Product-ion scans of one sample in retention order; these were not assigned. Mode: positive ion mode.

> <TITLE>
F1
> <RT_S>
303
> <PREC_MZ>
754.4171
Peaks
136.0755 <53>, 173.1279 <124>, 183.1487 <59>, 201.1233 <280>,
226.1186 <157>, 229.1542 <455>, 230.1572 <74>, 281.1234 <41>,
299.1333 <51>, 300.1921 <213>, 326.2065 <999>, 327.2100 <185>,
337.2237 <113>, 340.1610 <282>, 341.1649 <42>, 365.2189 <103>,
412.2190 <40>, 425.2491 <67>, 453.2454 <142>, 463.2563 <63>,
609.3345 <76>, 707.3806 <45>

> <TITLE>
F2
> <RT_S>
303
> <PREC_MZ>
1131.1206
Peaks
229.1544 <139>, 300.1913 <51>, 326.2068 <999>, 327.2101 <173>,
340.1615 <54>, 453.2454 <37>, 778.4468 <33>

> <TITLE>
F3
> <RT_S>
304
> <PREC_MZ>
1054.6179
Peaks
136.0755 <360>, 199.1798 <211>, 211.1439 <192>, 227.1752 <455>,
258.1080 <178>, 292.1290 <583>, 326.1707 <209>, 390.2351 <218>,
407.2656 <157>, 421.1711 <423>, 441.3074 <461>, 518.2979 <337>,
534.2553 <249>, 619.3442 <176>, 638.3168 <270>, 647.3391 <732>,
648.3414 <287>, 882.4373 <273>, 939.5366 <158>, 956.5422 <173>,
1052.5406 <274>, 1054.6185 <999>

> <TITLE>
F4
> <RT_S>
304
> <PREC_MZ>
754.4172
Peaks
70.0666 <56>, 86.0975 <59>, 136.0758 <85>, 173.1277 <194>,
183.1496 <67>, 201.1246 <235>, 217.1339 <64>, 226.1189 <168>,
229.1537 <537>, 230.1574 <63>, 245.1255 <74>, 299.1368 <88>,
300.1905 <217>, 326.2065 <999>, 327.2095 <202>, 337.2237 <102>,
340.1607 <305>, 365.2200 <117>, 425.2524 <61>, 453.2408 <118>,
463.2548 <70>, 609.3394 <101>

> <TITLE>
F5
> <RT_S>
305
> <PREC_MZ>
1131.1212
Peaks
229.1544 <153>, 300.1909 <50>, 326.2069 <999>, 327.2099 <185>,
340.1612 <60>, 453.2455 <42>, 778.4467 <36>, 968.0231 <31>

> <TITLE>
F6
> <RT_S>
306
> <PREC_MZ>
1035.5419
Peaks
120.0807 <249>, 159.1136 <136>, 187.1090 <137>, 226.1190 <120>,
295.1416 <142>, 295.1759 <115>, 296.1596 <114>, 323.1720 <461>,
392.1934 <626>, 393.1920 <135>, 395.2279 <172>, 410.2033 <368>,
491.2584 <383>, 492.2619 <114>, 509.2705 <136>, 526.2731 <175>,
543.3132 <114>, 640.3645 <999>, 641.3666 <387>, 673.3345 <133>,
922.4617 <121>, 942.8239 <119>

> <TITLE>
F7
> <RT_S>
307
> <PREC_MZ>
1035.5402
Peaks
120.0801 <233>, 159.1132 <135>, 187.1083 <129>, 212.1382 <114>,
295.1752 <110>, 323.1709 <383>, 341.1811 <107>, 382.2088 <109>,
392.1934 <534>, 393.1929 <137>, 395.2267 <198>, 410.2037 <364>,
411.2077 <114>, 491.2622 <328>, 509.2711 <118>, 526.2700 <196>,
543.3125 <163>, 640.3653 <999>, 641.3675 <354>, 673.3332 <160>,
922.4556 <113>, 942.8206 <113>

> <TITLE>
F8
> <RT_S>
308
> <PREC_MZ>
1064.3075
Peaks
120.0812 <49>, 173.1281 <117>, 201.1226 <62>, 244.1287 <280>,
245.1300 <46>, 284.1605 <40>, 296.1605 <38>, 302.1712 <78>,
323.1702 <33>, 341.1816 <999>, 342.1840 <178>, 395.2265 <51>,
397.2444 <32>, 488.2505 <57>, 526.2704 <52>, 527.2751 <30>,
640.3654 <52>, 673.3390 <41>

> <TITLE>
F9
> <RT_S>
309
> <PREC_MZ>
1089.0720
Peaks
120.0797 <177>, 187.1443 <212>, 215.1382 <102>, 231.1694 <109>,
278.1479 <112>, 295.1405 <101>, 296.1585 <102>, 314.1739 <99>,
323.1710 <370>, 382.2105 <96>, 392.1926 <463>, 393.1946 <102>,
395.2285 <134>, 410.2021 <284>, 428.2135 <115>, 491.2612 <371>,
509.2715 <114>, 526.2725 <160>, 543.3136 <154>, 640.3658 <999>,
641.3673 <396>, 673.3326 <141>

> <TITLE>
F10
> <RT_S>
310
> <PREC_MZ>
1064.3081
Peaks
120.0806 <60>, 147.0758 <37>, 173.1289 <111>, 201.1229 <80>,
244.1289 <251>, 245.1299 <65>, 278.1487 <33>, 284.1609 <33>,
296.1598 <34>, 302.1707 <63>, 323.1686 <51>, 341.1811 <999>,
342.1835 <194>, 367.2308 <30>, 395.2307 <52>, 397.2454 <38>,
488.2491 <60>, 526.2694 <70>, 527.2773 <34>, 640.3676 <43>,
673.3392 <37>

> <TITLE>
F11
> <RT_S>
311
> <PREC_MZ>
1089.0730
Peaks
120.0803 <268>, 187.1436 <214>, 212.1398 <132>, 215.1396 <116>,
226.1192 <143>, 295.1407 <142>, 295.1759 <110>, 296.1593 <145>,
323.1708 <417>, 392.1932 <640>, 393.1942 <126>, 395.2280 <197>,
410.2046 <418>, 491.2610 <439>, 509.2694 <184>, 526.2705 <213>,
527.2755 <111>, 640.3647 <999>, 641.3698 <327>, 642.3703 <110>,
673.3384 <202>, 840.4825 <118>

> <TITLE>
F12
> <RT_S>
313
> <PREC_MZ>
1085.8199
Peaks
120.0804 <657>, 173.1290 <349>, 187.1438 <481>, 201.1223 <619>,
296.1627 <282>, 300.1911 <732>, 323.1701 <699>, 392.1909 <944>,
393.1935 <249>, 395.2264 <360>, 410.2045 <793>, 491.2609 <702>,
492.2608 <241>, 509.2763 <303>, 526.2683 <433>, 583.3196 <313>,
622.3553 <256>, 640.3652 <999>, 641.3689 <359>, 673.3326 <300>,
840.4813 <393>, 988.5228 <254>

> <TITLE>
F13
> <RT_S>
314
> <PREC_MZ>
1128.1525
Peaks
233.1647 <141>, 261.1593 <391>, 292.1288 <105>, 374.2435 <375>,
375.2466 <80>, 405.2127 <99>, 421.1716 <123>, 441.3070 <244>,
509.3127 <79>, 534.2565 <79>, 537.3072 <118>, 665.3653 <146>,
681.3237 <71>, 794.4081 <392>, 795.4116 <164>, 1012.5699 <101>,
1013.0714 <109>, 1069.1111 <81>, 1069.6138 <90>, 1094.6722 <85>,
1103.6122 <90>, 1128.1532 <999>

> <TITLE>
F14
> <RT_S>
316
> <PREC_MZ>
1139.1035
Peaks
120.0806 <105>, 173.1286 <281>, 187.1069 <83>, 201.1233 <212>,
284.1598 <94>, 302.1708 <167>, 323.1705 <297>, 382.2059 <83>,
392.1919 <405>, 393.1960 <84>, 395.2289 <128>, 410.2030 <343>,
481.2761 <91>, 491.2600 <337>, 492.2628 <92>, 509.2736 <123>,
526.2680 <115>, 543.3131 <142>, 640.3657 <999>, 641.3688 <285>,
673.3384 <131>, 787.4323 <86>

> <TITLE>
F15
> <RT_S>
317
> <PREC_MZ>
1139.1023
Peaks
120.0804 <145>, 173.1290 <282>, 201.1236 <219>, 231.1688 <87>,
284.1586 <116>, 302.1704 <209>, 323.1706 <365>, 382.2072 <90>,
392.1934 <523>, 393.1938 <97>, 395.2276 <162>, 410.2029 <334>,
481.2783 <101>, 491.2615 <357>, 509.2710 <137>, 526.2711 <182>,
543.3116 <151>, 622.3545 <96>, 640.3651 <999>, 641.3671 <335>,
673.3381 <127>, 840.4814 <116>

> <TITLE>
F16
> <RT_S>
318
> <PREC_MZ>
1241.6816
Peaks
245.1131 <999>, 441.3062 <769>, 583.3229 <607>, 649.3220 <471>,
730.9517 <551>, 731.4533 <529>, 734.3737 <555>, 807.9063 <524>,
808.4083 <499>, 827.4326 <447>, 864.4479 <667>, 864.9500 <661>,
865.4535 <401>, 920.9904 <563>, 921.4961 <521>, 1094.6704 <404>,
1131.0764 <581>, 1131.5746 <778>, 1132.0778 <511>, 1151.6880 <624>,
1152.6877 <408>, 1241.6815 <698>

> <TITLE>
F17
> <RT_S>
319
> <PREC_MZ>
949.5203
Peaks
120.0804 <80>, 201.1235 <144>, 226.1173 <78>, 245.1132 <999>,
246.1141 <118>, 300.1916 <200>, 340.1612 <184>, 342.1802 <135>,
365.2200 <84>, 427.2718 <66>, 453.2449 <104>, 455.2646 <162>,
463.2553 <73>, 472.2923 <66>, 537.3009 <67>, 583.3237 <399>,
584.3263 <141>, 609.3384 <73>, 638.3525 <144>, 827.4273 <208>,
828.4309 <117>, 933.5406 <75>

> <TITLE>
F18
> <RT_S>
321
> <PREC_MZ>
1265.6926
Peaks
245.1129 <999>, 246.1157 <113>, 300.1920 <88>, 340.1611 <78>,
342.1808 <70>, 355.1610 <70>, 373.1720 <79>, 409.2418 <63>,
453.2436 <67>, 455.2650 <123>, 463.2537 <66>, 583.3233 <512>,
584.3246 <170>, 638.3518 <153>, 682.3913 <64>, 707.3752 <64>,
827.4273 <388>, 828.4317 <180>, 829.4348 <60>, 968.5226 <64>,
1032.6078 <173>, 1033.6099 <100>

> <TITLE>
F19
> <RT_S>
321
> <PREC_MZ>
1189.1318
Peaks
120.0809 <316>, 173.1279 <929>, 201.1230 <733>, 219.1342 <514>,
302.1708 <639>, 323.1710 <767>, 332.2177 <520>, 392.1929 <999>,
393.1944 <282>, 395.2286 <305>, 410.2034 <565>, 481.2758 <212>,
491.2604 <931>, 492.2659 <265>, 509.2702 <388>, 526.2667 <290>,
527.2778 <236>, 622.3536 <443>, 673.3388 <290>, 840.4841 <933>,
841.4825 <526>, 1080.9044 <209>

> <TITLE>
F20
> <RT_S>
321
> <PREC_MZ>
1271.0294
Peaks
245.1130 <999>, 246.1155 <108>, 300.1919 <114>, 340.1594 <108>,
342.1796 <57>, 373.1710 <73>, 409.2452 <57>, 453.2434 <50>,
455.2676 <121>, 463.2566 <56>, 583.3243 <435>, 584.3249 <157>,
638.3497 <143>, 639.3528 <66>, 827.4288 <329>, 828.4328 <160>,
829.4297 <65>, 933.5434 <57>, 968.0192 <61>, 968.5235 <58>,
1032.6075 <130>, 1033.6064 <86>

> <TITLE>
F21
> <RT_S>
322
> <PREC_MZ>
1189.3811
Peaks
120.0808 <340>, 173.1275 <704>, 201.1233 <785>, 219.1328 <324>,
284.1600 <213>, 295.1397 <193>, 300.1918 <198>, 302.1708 <480>,
323.1709 <679>, 332.2173 <322>, 392.1916 <981>, 393.1953 <225>,
395.2253 <293>, 397.2445 <193>, 410.2017 <629>, 491.2585 <816>,
492.2610 <221>, 509.2727 <463>, 622.3525 <358>, 673.3365 <310>,
840.4808 <999>, 841.4849 <524>

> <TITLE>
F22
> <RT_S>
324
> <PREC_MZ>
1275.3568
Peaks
227.1023 <252>, 249.1244 <106>, 326.1705 <303>, 340.1621 <115>,
342.1815 <97>, 409.2451 <96>, 455.2633 <143>, 475.2201 <999>,
476.2235 <248>, 583.3238 <691>, 584.3278 <221>, 603.2800 <86>,
638.3509 <282>, 867.9623 <95>, 868.4655 <97>, 871.4712 <113>,
933.5370 <94>, 1032.6058 <225>, 1033.6127 <126>, 1057.5369 <393>,
1058.5455 <197>, 1187.1415 <84>

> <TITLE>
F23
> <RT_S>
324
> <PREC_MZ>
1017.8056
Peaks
169.1319 <231>, 173.1276 <343>, 197.1275 <296>, 201.1237 <403>,
217.1322 <234>, 226.1175 <400>, 227.1015 <486>, 296.1950 <337>,
300.1906 <817>, 326.1699 <496>, 340.1606 <510>, 425.2488 <239>,
453.2438 <358>, 455.2655 <287>, 463.2573 <272>, 532.2435 <503>,
583.3220 <999>, 584.3242 <337>, 638.3491 <399>, 908.4908 <356>,
933.5372 <300>, 968.5198 <248>

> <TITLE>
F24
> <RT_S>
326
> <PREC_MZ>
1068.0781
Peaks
201.1214 <423>, 226.1196 <419>, 227.1023 <590>, 300.1917 <837>,
326.1681 <588>, 340.1608 <999>, 453.2461 <607>, 455.2645 <384>,
463.2569 <466>, 514.2288 <290>, 583.3224 <887>, 584.3282 <350>,
609.3378 <306>, 638.3486 <609>, 639.3512 <286>, 707.3727 <395>,
718.3386 <290>, 933.5378 <474>, 968.0192 <435>, 968.5216 <558>,
1032.6095 <951>, 1033.6097 <600>

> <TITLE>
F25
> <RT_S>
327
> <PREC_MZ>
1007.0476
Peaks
199.1066 <237>, 201.1231 <296>, 226.1185 <197>, 227.1022 <710>,
249.1254 <258>, 296.1969 <203>, 300.1915 <614>, 326.1696 <526>,
340.1609 <487>, 342.1802 <238>, 425.2511 <181>, 453.2451 <365>,
455.2628 <323>, 463.2553 <234>, 475.2221 <988>, 476.2242 <233>,
583.3230 <999>, 584.3268 <325>, 638.3521 <366>, 809.4172 <212>,
908.4857 <234>, 933.5416 <230>

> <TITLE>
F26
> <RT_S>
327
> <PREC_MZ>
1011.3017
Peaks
199.1071 <200>, 201.1233 <367>, 226.1187 <239>, 227.1027 <764>,
249.1257 <250>, 296.1967 <184>, 300.1907 <654>, 326.1714 <510>,
340.1611 <555>, 342.1803 <328>, 453.2456 <314>, 455.2649 <330>,
463.2555 <332>, 475.2225 <999>, 476.2244 <270>, 583.3230 <918>,
584.3269 <354>, 638.3499 <384>, 809.4216 <205>, 908.4879 <195>,
933.5420 <249>, 968.5216 <196>

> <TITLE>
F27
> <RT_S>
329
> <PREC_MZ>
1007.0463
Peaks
199.1079 <232>, 201.1224 <426>, 226.1172 <281>, 227.1027 <749>,
249.1254 <340>, 300.1908 <670>, 326.1709 <556>, 340.1628 <595>,
342.1810 <316>, 365.2179 <234>, 453.2447 <430>, 455.2632 <384>,
463.2562 <276>, 475.2207 <999>, 476.2231 <315>, 583.3233 <971>,
584.3292 <371>, 609.3366 <228>, 638.3470 <407>, 809.4174 <276>,
908.4881 <262>, 933.5420 <244>

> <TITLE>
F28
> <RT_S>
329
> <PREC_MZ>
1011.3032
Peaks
199.1077 <289>, 201.1236 <566>, 226.1204 <241>, 227.1026 <894>,
296.1948 <247>, 300.1915 <879>, 326.1705 <502>, 337.2247 <208>,
340.1601 <576>, 342.1822 <263>, 425.2505 <206>, 453.2439 <306>,
455.2638 <407>, 463.2585 <307>, 475.2205 <999>, 476.2261 <207>,
555.3313 <236>, 583.3234 <966>, 584.3279 <346>, 638.3508 <339>,
908.4810 <287>, 933.5441 <207>

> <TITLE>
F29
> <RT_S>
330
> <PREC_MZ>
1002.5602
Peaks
120.0805 <246>, 197.1275 <282>, 199.1073 <248>, 201.1231 <343>,
226.1189 <348>, 227.1026 <846>, 300.1926 <617>, 326.1691 <545>,
340.1623 <537>, 342.1805 <280>, 453.2459 <405>, 455.2644 <367>,
457.2651 <928>, 458.2681 <255>, 463.2562 <254>, 583.3228 <999>,
584.3257 <390>, 638.3510 <481>, 707.3732 <265>, 809.4147 <253>,
834.4655 <257>, 908.4828 <244>

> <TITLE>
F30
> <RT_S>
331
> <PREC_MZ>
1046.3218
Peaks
175.1074 <287>, 187.1425 <339>, 201.1239 <339>, 226.1175 <348>,
227.1019 <390>, 300.1926 <584>, 306.1476 <483>, 326.1709 <631>,
340.1606 <579>, 453.2464 <403>, 455.2631 <381>, 463.2554 <312>,
583.3237 <999>, 584.3288 <277>, 631.3101 <525>, 638.3504 <516>,
908.4832 <318>, 933.5371 <327>, 968.0182 <307>, 968.5244 <345>,
1032.6074 <793>, 1033.6119 <416>

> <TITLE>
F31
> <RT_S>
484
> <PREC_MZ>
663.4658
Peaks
622.0261 <123>, 663.4657 <999>

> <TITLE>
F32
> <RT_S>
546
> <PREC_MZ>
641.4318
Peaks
117.0915 <82>, 171.0164 <57>, 389.2463 <52>, 447.2933 <73>,
505.3308 <59>, 641.4313 <999>

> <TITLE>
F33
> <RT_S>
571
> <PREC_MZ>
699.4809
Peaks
699.4754 <999>, 699.9777 <790>

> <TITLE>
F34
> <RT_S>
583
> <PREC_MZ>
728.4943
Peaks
505.3300 <33>, 728.4963 <999>

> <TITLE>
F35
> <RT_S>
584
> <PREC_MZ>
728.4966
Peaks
389.2491 <31>, 505.3595 <35>, 728.4984 <999>

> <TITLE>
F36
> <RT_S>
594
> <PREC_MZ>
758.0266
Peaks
117.0879 <42>, 175.1372 <41>, 389.2503 <41>, 447.2959 <46>,
563.4057 <39>, 679.4667 <40>, 755.4693 <53>, 756.4980 <66>,
758.0172 <999>

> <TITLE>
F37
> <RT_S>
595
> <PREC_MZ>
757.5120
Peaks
184.0727 <59>, 447.2892 <34>, 563.3743 <28>, 621.4241 <42>,
737.5107 <33>, 755.4507 <58>, 757.5162 <999>

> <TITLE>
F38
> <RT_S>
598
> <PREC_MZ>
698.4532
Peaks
311.2944 <52>, 675.4540 <70>, 675.9382 <93>, 698.4496 <999>

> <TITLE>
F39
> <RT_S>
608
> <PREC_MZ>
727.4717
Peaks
157.1223 <45>, 704.4736 <79>, 727.4702 <999>

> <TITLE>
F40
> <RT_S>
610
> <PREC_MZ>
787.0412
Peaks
184.0735 <98>, 186.1264 <51>, 389.2520 <39>, 447.2934 <36>,
563.3724 <32>, 785.5294 <253>, 787.0386 <999>

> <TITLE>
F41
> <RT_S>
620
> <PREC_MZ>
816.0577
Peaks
99.0827 <18>, 117.0925 <26>, 175.1341 <18>, 371.2371 <18>,
389.2513 <28>, 447.2925 <54>, 505.3315 <44>, 563.3755 <34>,
621.4191 <45>, 679.4412 <21>, 737.5039 <20>, 814.5482 <103>,
816.0595 <999>

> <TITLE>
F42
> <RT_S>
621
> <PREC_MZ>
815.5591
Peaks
157.1031 <24>, 175.1322 <19>, 331.2098 <19>, 389.2487 <19>,
447.2870 <39>, 505.3402 <26>, 563.3699 <22>, 563.4031 <21>,
621.4302 <24>, 622.4178 <21>, 679.4625 <23>, 795.5427 <26>,
815.5589 <999>

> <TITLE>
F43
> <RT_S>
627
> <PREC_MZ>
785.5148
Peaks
184.0750 <38>, 190.9022 <28>, 417.2434 <50>, 475.2887 <42>,
533.3225 <32>, 591.3756 <41>, 649.4061 <29>, 785.5146 <999>

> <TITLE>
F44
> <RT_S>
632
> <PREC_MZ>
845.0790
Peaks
99.0809 <17>, 117.0893 <27>, 157.1060 <17>, 186.1218 <24>,
244.1651 <37>, 389.2520 <27>, 447.2894 <43>, 505.3300 <43>,
545.3743 <19>, 563.3777 <38>, 622.4270 <24>, 679.4626 <46>,
737.5060 <32>, 795.5385 <20>, 843.5712 <92>, 845.0821 <999>

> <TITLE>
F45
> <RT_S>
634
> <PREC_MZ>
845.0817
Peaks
117.0893 <45>, 157.1015 <24>, 186.1208 <31>, 233.1743 <25>,
389.2583 <24>, 447.2992 <29>, 505.3365 <66>, 563.3771 <52>,
564.3777 <29>, 621.4200 <32>, 679.4542 <33>, 737.5038 <24>,
843.5726 <110>, 845.0829 <999>

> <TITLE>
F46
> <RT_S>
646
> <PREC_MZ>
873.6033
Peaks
117.0894 <36>, 157.1014 <31>, 175.1325 <25>, 215.1480 <24>,
244.1649 <20>, 313.2029 <19>, 331.2158 <20>, 389.2340 <21>,
447.3055 <17>, 505.3340 <41>, 563.3676 <34>, 621.4087 <39>,
679.4581 <58>, 680.4559 <25>, 737.4984 <35>, 738.4958 <20>,
795.5459 <27>, 853.5815 <22>, 873.6015 <999>

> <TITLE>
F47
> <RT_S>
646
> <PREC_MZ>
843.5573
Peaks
87.0424 <47>, 157.1201 <22>, 200.1213 <39>, 359.2056 <23>,
399.2357 <20>, 417.2425 <44>, 475.2890 <41>, 533.3282 <44>,
591.3766 <40>, 649.4034 <42>, 707.4474 <22>, 766.5035 <30>,
823.5412 <20>, 841.0759 <23>, 843.5541 <999>

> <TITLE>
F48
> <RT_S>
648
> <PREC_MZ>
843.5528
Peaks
87.0448 <86>, 157.1221 <38>, 200.1207 <42>, 258.1600 <25>,
261.1674 <37>, 359.2078 <22>, 417.2424 <62>, 475.2862 <62>,
533.3268 <46>, 591.3703 <46>, 650.4074 <23>, 707.4513 <32>,
765.4969 <45>, 820.5548 <47>, 821.0466 <35>, 823.5515 <30>,
843.5538 <999>

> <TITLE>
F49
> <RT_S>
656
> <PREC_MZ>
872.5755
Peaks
87.0438 <24>, 190.8959 <21>, 200.1230 <21>, 203.1276 <42>,
319.2135 <19>, 417.2465 <37>, 475.2845 <73>, 533.3197 <47>,
591.3721 <47>, 649.4145 <63>, 650.4142 <39>, 707.4523 <49>,
765.4917 <40>, 823.5456 <25>, 850.0744 <24>, 850.5798 <20>,
870.0996 <60>, 870.5940 <21>, 872.5778 <999>

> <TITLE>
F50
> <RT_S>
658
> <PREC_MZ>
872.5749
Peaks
157.1213 <32>, 200.1198 <26>, 229.1446 <48>, 359.2077 <25>,
417.2517 <49>, 475.2918 <60>, 476.2920 <27>, 533.3270 <48>,
534.3324 <24>, 591.3644 <42>, 649.4189 <69>, 650.4149 <28>,
707.4452 <35>, 765.4883 <39>, 766.5003 <32>, 823.5497 <26>,
850.0836 <19>, 870.1006 <33>, 870.5870 <31>, 872.5769 <999>

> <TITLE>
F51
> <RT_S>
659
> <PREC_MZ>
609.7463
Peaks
117.0880 <38>, 175.1332 <38>, 190.9008 <42>, 371.2339 <39>,
389.2478 <64>, 447.2874 <71>, 467.3106 <56>, 609.7473 <999>

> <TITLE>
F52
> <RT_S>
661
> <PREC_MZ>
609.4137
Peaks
389.2457 <42>, 609.4128 <999>

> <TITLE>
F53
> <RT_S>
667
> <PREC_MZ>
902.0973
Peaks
87.0450 <58>, 99.0801 <23>, 157.1225 <25>, 200.1185 <31>,
417.2419 <39>, 475.2945 <41>, 476.2901 <24>, 533.3237 <32>,
591.3674 <38>, 649.4059 <37>, 650.4015 <17>, 707.4653 <40>,
708.4620 <20>, 765.4830 <20>, 823.5378 <39>, 881.6050 <21>,
899.1105 <33>, 899.6171 <26>, 900.1231 <18>, 902.0967 <999>

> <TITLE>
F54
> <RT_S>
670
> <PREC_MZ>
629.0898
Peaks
117.0905 <39>, 215.1465 <35>, 380.2462 <39>, 447.2959 <32>,
496.3281 <42>, 525.3489 <75>, 563.3702 <46>, 585.5251 <44>,
621.4161 <60>, 629.0920 <999>

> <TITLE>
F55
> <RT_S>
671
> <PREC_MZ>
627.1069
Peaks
313.1963 <78>, 380.2418 <97>, 389.2486 <99>, 438.2976 <84>,
447.3034 <79>, 496.3219 <77>, 542.0040 <148>, 621.4228 <142>,
623.0306 <123>, 623.3757 <81>, 624.0343 <999>, 624.3852 <99>,
625.0273 <152>, 625.2950 <76>, 625.3918 <121>

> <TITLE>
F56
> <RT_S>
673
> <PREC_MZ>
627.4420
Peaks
157.1032 <179>, 409.2616 <154>, 438.2955 <163>, 447.2955 <236>,
467.3080 <166>, 503.3164 <141>, 505.3297 <236>, 563.3716 <198>,
621.4168 <275>, 624.0360 <999>, 624.3774 <146>, 625.0354 <387>

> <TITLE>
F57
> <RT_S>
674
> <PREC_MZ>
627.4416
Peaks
190.8985 <161>, 233.1749 <145>, 380.2516 <145>, 389.2509 <428>,
409.2716 <233>, 467.3105 <142>, 505.3334 <251>, 542.0036 <146>,
563.3836 <181>, 564.3823 <146>, 612.7354 <155>, 621.4227 <165>,
624.0356 <999>, 624.3879 <215>, 625.3951 <135>

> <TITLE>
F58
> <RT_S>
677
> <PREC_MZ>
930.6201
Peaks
87.0436 <41>, 99.0824 <22>, 117.0903 <30>, 200.1198 <27>,
417.2427 <43>, 475.2890 <62>, 531.3087 <21>, 533.3285 <41>,
649.4106 <50>, 650.4284 <31>, 679.4586 <18>, 707.4634 <50>,
765.4949 <29>, 823.5383 <45>, 881.5803 <26>, 928.1432 <44>,
928.6369 <48>, 930.6171 <999>

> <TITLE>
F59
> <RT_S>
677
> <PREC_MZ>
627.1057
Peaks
380.2455 <111>, 447.2971 <115>, 505.3360 <109>, 510.3304 <122>,
542.0151 <167>, 623.0281 <164>, 624.0324 <999>, 624.3867 <191>,
625.0267 <148>, 625.4786 <97>

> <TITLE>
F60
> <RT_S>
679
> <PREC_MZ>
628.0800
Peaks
481.3059 <116>, 625.3806 <95>, 628.0770 <999>

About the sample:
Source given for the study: food metagenome
Mass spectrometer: maXis
Method: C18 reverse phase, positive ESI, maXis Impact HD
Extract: ethanol-water
Material: food
Project: GFOP - Food - Plate1-26;28
MassIVE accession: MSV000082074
